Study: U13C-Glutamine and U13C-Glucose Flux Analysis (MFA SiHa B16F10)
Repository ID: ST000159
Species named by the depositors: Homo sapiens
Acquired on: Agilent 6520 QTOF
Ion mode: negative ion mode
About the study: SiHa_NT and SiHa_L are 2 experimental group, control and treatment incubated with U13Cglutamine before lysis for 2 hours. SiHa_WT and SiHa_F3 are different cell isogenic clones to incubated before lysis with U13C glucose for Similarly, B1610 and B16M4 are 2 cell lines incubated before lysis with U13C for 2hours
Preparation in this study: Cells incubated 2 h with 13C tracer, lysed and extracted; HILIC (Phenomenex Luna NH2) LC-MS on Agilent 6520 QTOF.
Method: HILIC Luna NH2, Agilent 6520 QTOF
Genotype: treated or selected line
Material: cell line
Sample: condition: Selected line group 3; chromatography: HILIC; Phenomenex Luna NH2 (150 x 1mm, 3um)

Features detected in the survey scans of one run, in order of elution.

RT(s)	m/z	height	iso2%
158	686.609	1.1e3	-
158	939.998	1.1e3	-
158	617.340	1.1e3	-
159	590.314	3.7e3	-
159	578.344	2.8e3	-
159	417.072	2.8e3	-
159	410.240	1.8e3	-
159	560.331	1.2e3	-
160	567.352	3.6e3	-
160	526.315	3.5e3	-
160	628.360	3.4e3	31
160	618.345	3.1e3	-
160	626.347	2.3e3	-
160	606.366	1.6e3	-
160	457.236	1.4e3	-
160	464.293	1.4e3	-
160	357.105	1.3e3	-
160	264.160	1.3e3	-
160	564.350	1.2e3	-
160	150.934	1.1e3	-
161	604.352	3.0e3	-
161	610.403	2.4e3	-
161	538.347	1.9e3	-
161	616.333	1.7e3	-
161	361.123	1.4e3	-
161	560.335	1.4e3	-
161	532.302	1.2e3	-
161	461.270	1.2e3	-
161	571.359	1.2e3	-
161	600.343	1.2e3	-
161	539.338	1.1e3	-
161	531.307	1.0e3	-
162	608.392	3.0e3	-
162	596.387	2.9e3	-
162	332.058	2.0e3	-
162	522.353	1.4e3	-
162	611.399	1.3e3	-
162	636.355	1.3e3	-
162	664.378	1.3e3	-
163	494.324	2.0e3	-
163	594.377	1.8e3	-
163	591.320	1.5e3	-
163	668.292	1.5e3	-
163	247.042	1.3e3	-
163	431.216	1.2e3	-
163	227.090	1.2e3	-
164	484.131	2.9e3	-
164	619.348	1.4e3	-
164	495.169	1.0e3	-
165	595.373	2.8e3	-
165	284.268	1.1e3	-
166	598.382	2.4e3	-
166	489.154	1.7e3	-
166	559.336	1.4e3	-
166	994.938	1.2e3	-
167	483.130	1.2e3	-
169	361.008	1.5e3	-
169	227.085	1.2e3	-
170	345.120	1.3e3	-
171	222.048	1.1e3	-
172	445.192	1.4e3	-
172	380.160	1.1e3	-
173	345.125	1.5e3	-
173	325.028	1.1e3	-
174	112.051	1.9e3	-
174	285.044	1.6e3	-
174	361.003	1.3e3	-
174	255.087	1.3e3	-
174	247.043	1.1e3	-
174	477.100	1.0e3	-
175	489.276	3.6e3	-
175	477.293	1.3e3	-
176	367.027	3.0e3	-
176	445.185	1.9e3	-
176	348.135	1.4e3	-
176	366.028	1.3e3	-
176	222.051	1.2e3	-
177	349.075	1.4e3	-
177	292.891	1.2e3	-
177	413.127	1.1e3	-
178	347.077	2.1e3	-
178	227.030	1.1e3	-
179	335.225	2.9e3	-
179	735.525	2.3e3	-
182	220.051	3.1e3	-
182	734.529	2.9e3	-
182	351.222	1.9e3	-
182	399.116	1.6e3	-
182	433.141	1.1e3	-
183	217.033	3.0e3	-
183	404.141	1.3e3	-
183	433.147	1.0e3	-
184	321.210	3.4e3	-
184	337.205	3.4e3	-
184	193.062	2.8e3	-
184	817.502	2.1e3	-
184	670.525	1.4e3	-
184	425.255	1.4e3	-
184	411.245	1.2e3	-
184	666.465	1.1e3	-
184	429.077	1.1e3	-
185	791.488	3.1e3	-
185	395.246	1.3e3	-
185	834.582	1.3e3	-
185	404.145	1.2e3	-
186	381.228	2.4e3	-
186	367.215	2.3e3	-
186	263.099	1.5e3	-
186	272.100	1.2e3	-
186	732.512	1.0e3	-
186	407.148	1.0e3	-
186	818.523	1.0e3	-
187	463.298	3.2e3	-
187	845.533	1.5e3	-
187	347.129	1.1e3	-
188	366.108	2.3e3	-
188	411.240	1.7e3	-
188	492.338	1.6e3	-
188	348.132	1.6e3	-
188	371.141	1.6e3	-
188	662.840	1.6e3	-
188	567.201	1.5e3	-
188	573.216	1.4e3	-
188	283.090	1.3e3	-
189	353.199	3.1e3	-
189	323.190	2.9e3	-
189	718.474	2.9e3	-
189	502.293	2.7e3	-
189	660.845	2.0e3	-
189	368.113	1.9e3	-
189	397.224	1.5e3	-
189	250.144	1.3e3	-
189	475.133	1.2e3	-
189	504.305	1.1e3	-
190	500.276	3.4e3	-
190	267.145	2.5e3	-
190	280.166	2.2e3	-
190	526.295	2.2e3	-
190	345.127	1.6e3	-
190	780.524	1.4e3	-
190	227.034	1.1e3	-
190	439.289	1.1e3	-
191	524.278	2.5e3	-
191	288.053	2.3e3	-
191	666.472	1.3e3	-
191	758.512	1.1e3	-
192	731.489	2.5e3	-
192	492.344	1.9e3	-
193	734.509	2.2e3	-
193	474.360	2.2e3	-
193	380.153	1.8e3	-
193	476.279	1.5e3	-
193	836.546	1.4e3	63
193	347.075	1.4e3	-
194	732.507	1.6e3	-
194	465.169	1.4e3	-
195	437.283	2.8e3	-
195	757.517	2.3e3	-
195	263.098	1.4e3	-
195	483.313	1.4e3	-
195	282.034	1.1e3	-
195	232.924	1.1e3	-
196	847.549	1.7e3	-
196	501.279	1.5e3	-
196	498.264	1.0e3	-
197	767.492	2.1e3	-
197	558.210	1.7e3	-
197	183.014	1.2e3	-
197	741.494	1.1e3	-
197	171.137	1.1e3	-
197	251.134	1.0e3	-
198	446.326	1.0e3	-
199	227.031	1.3e3	-
200	404.144	1.1e3	-
200	438.292	1.1e3	-
200	313.165	1.1e3	-
201	767.512	1.9e3	-
201	662.476	1.1e3	-
201	432.273	1.0e3	-
202	390.268	2.4e3	-
202	380.156	1.8e3	-
202	735.499	1.7e3	-
202	366.113	1.6e3	-
202	389.303	1.3e3	-
203	741.519	1.4e3	-
204	305.010	2.0e3	-
204	152.001	1.9e3	-
204	286.998	1.7e3	-
204	307.163	1.5e3	-
205	297.152	3.4e3	-
205	187.088	2.0e3	-
205	388.255	1.7e3	-
205	812.545	1.6e3	-
206	967.600	1.3e3	-
207	223.095	3.6e3	-
207	783.557	3.0e3	-
207	782.558	2.0e3	-
207	741.507	1.1e3	-
209	691.458	1.6e3	-
209	120.986	1.4e3	-
210	723.499	3.6e3	-
210	688.496	1.8e3	-
210	811.546	1.7e3	-
210	702.508	1.1e3	-
212	731.521	1.7e3	-
212	694.473	1.3e3	-
212	143.107	1.2e3	-
212	768.541	1.1e3	-
212	700.502	1.1e3	-
212	643.441	1.0e3	-
213	177.042	1.2e3	-
213	730.522	1.0e3	-
213	499.360	1.0e3	-
214	151.061	2.8e3	-
214	355.285	2.2e3	-
214	727.514	1.9e3	-
214	217.033	1.9e3	-
214	121.030	1.1e3	-
215	693.469	2.9e3	-
215	283.108	1.9e3	-
215	740.518	1.8e3	-
215	513.327	1.5e3	-
216	134.047	2.1e3	-
216	151.059	1.7e3	-
216	729.520	1.5e3	-
216	177.041	1.3e3	-
216	121.031	1.3e3	-
217	616.469	1.5e3	-
217	728.520	1.5e3	-
217	368.117	1.2e3	-
217	386.272	1.2e3	-
218	201.024	1.3e3	-
218	384.259	1.2e3	-
218	564.337	1.2e3	-
218	808.574	1.0e3	-
219	207.136	3.6e3	-
219	308.189	1.8e3	-
219	643.435	1.1e3	-
219	325.284	1.1e3	-
220	311.290	3.6e3	-
220	358.242	3.4e3	-
220	328.235	2.8e3	-
220	726.509	2.1e3	-
220	195.068	1.5e3	-
220	342.245	1.3e3	-
220	245.094	1.2e3	-
221	283.030	2.8e3	-
221	230.995	2.3e3	-
221	131.042	1.8e3	-
221	514.322	1.6e3	-
221	297.264	1.3e3	-
221	515.326	1.2e3	-
222	825.562	2.8e3	-
222	834.606	2.3e3	-
222	217.036	1.8e3	-
222	345.130	1.6e3	-
223	310.282	2.4e3	-
223	807.576	1.8e3	-
223	295.263	1.7e3	-
223	308.265	1.4e3	-
223	463.327	1.1e3	-
223	485.342	1.1e3	-
223	461.308	1.1e3	-
224	311.155	3.1e3	-
224	230.998	2.1e3	-
224	813.562	1.6e3	-
224	513.321	1.2e3	-
224	330.252	1.2e3	-
225	377.234	2.6e3	-
225	365.341	2.6e3	-
225	366.110	1.9e3	-
225	199.077	1.7e3	-
225	495.351	1.7e3	-
225	514.313	1.5e3	-
225	235.181	1.3e3	-
225	304.234	1.3e3	-
225	120.986	1.1e3	-
225	491.328	1.1e3	-
226	832.648	2.8e3	-
226	301.216	2.3e3	-
226	660.459	1.9e3	-
226	339.325	1.7e3	-
226	271.228	1.6e3	-
226	404.138	1.1e3	-
226	241.073	1.1e3	-
226	85.030	1.0e3	-
227	368.114	1.9e3	-
227	714.504	1.7e3	-
227	861.618	1.2e3	-
227	433.148	1.1e3	-
228	371.152	1.9e3	-
228	815.568	1.4e3	-
228	600.233	1.2e3	-
228	388.815	1.0e3	-
229	687.491	2.9e3	-
229	146.027	1.9e3	-
229	345.126	1.7e3	-
229	398.118	1.0e3	-
230	227.098	3.5e3	-
230	299.136	3.3e3	-
230	267.235	2.8e3	-
230	228.066	1.4e3	-
231	860.613	3.0e3	-
231	465.307	1.7e3	-
231	170.079	1.4e3	-
231	399.116	1.4e3	-
232	214.094	3.2e3	-
232	265.265	1.9e3	-
232	371.145	1.9e3	-
232	727.520	1.8e3	-
232	243.072	1.5e3	-
232	465.313	1.4e3	-
232	539.327	1.3e3	-
232	270.249	1.1e3	-
233	537.317	2.8e3	-
233	263.258	2.6e3	-
233	740.538	1.9e3	-
233	815.576	1.6e3	-
233	284.164	1.5e3	-
233	101.025	1.3e3	-
233	880.016	1.1e3	-
233	486.286	1.0e3	-
234	261.251	3.4e3	-
234	351.220	3.1e3	-
234	259.245	3.0e3	-
234	326.032	1.1e3	-
235	297.244	2.7e3	-
235	366.111	1.9e3	-
235	805.563	1.4e3	-
235	228.070	1.2e3	-
235	493.327	1.2e3	-
235	242.219	1.1e3	-
236	687.480	3.2e3	-
236	814.558	3.1e3	-
236	180.063	2.9e3	-
236	830.643	1.9e3	-
236	143.034	1.5e3	-
236	805.575	1.4e3	-
236	71.015	1.4e3	-
236	392.290	1.3e3	-
236	365.339	1.1e3	-
236	222.047	1.1e3	-
236	786.538	1.1e3	-
237	439.296	1.8e3	-
237	499.375	1.4e3	-
237	239.124	1.2e3	-
237	839.562	1.1e3	-
237	347.081	1.1e3	-
237	744.547	1.0e3	-
238	275.106	1.3e3	-
238	714.509	1.1e3	-
238	235.225	1.1e3	-
238	806.564	1.1e3	-
239	113.025	3.0e3	-
239	704.575	1.7e3	38
239	819.580	1.4e3	-
239	739.528	1.2e3	-
239	351.125	1.1e3	-
239	345.122	1.1e3	-
240	829.640	3.1e3	-
240	442.184	2.7e3	-
240	367.358	2.2e3	-
240	555.272	1.5e3	-
240	231.212	1.3e3	-
240	114.031	1.1e3	-
241	369.120	2.9e3	-
241	376.144	1.8e3	-
241	226.018	1.5e3	-
241	821.584	1.3e3	-
242	267.232	1.6e3	-
242	845.598	1.5e3	-
242	233.220	1.4e3	-
242	229.087	1.2e3	-
242	131.194	1.1e3	-
243	312.163	3.3e3	-
243	482.173	2.1e3	-
243	535.303	1.9e3	-
243	513.306	1.6e3	-
244	161.045	2.5e3	-
244	389.132	1.0e3	-
245	288.053	2.6e3	-
245	231.215	1.6e3	-
245	343.164	1.5e3	-
245	368.121	1.3e3	-
245	816.590	1.2e3	-
245	148.049	1.1e3	-
246	356.174	1.9e3	-
246	892.614	1.5e3	-
246	284.154	1.4e3	-
246	227.028	1.0e3	-
247	304.050	3.0e3	-
247	558.212	1.9e3	-
247	208.070	1.6e3	-
247	713.496	1.6e3	-
247	533.288	1.4e3	-
247	166.059	1.4e3	-
247	353.049	1.1e3	-
247	177.042	1.1e3	-
248	269.215	3.5e3	-
248	512.301	2.9e3	-
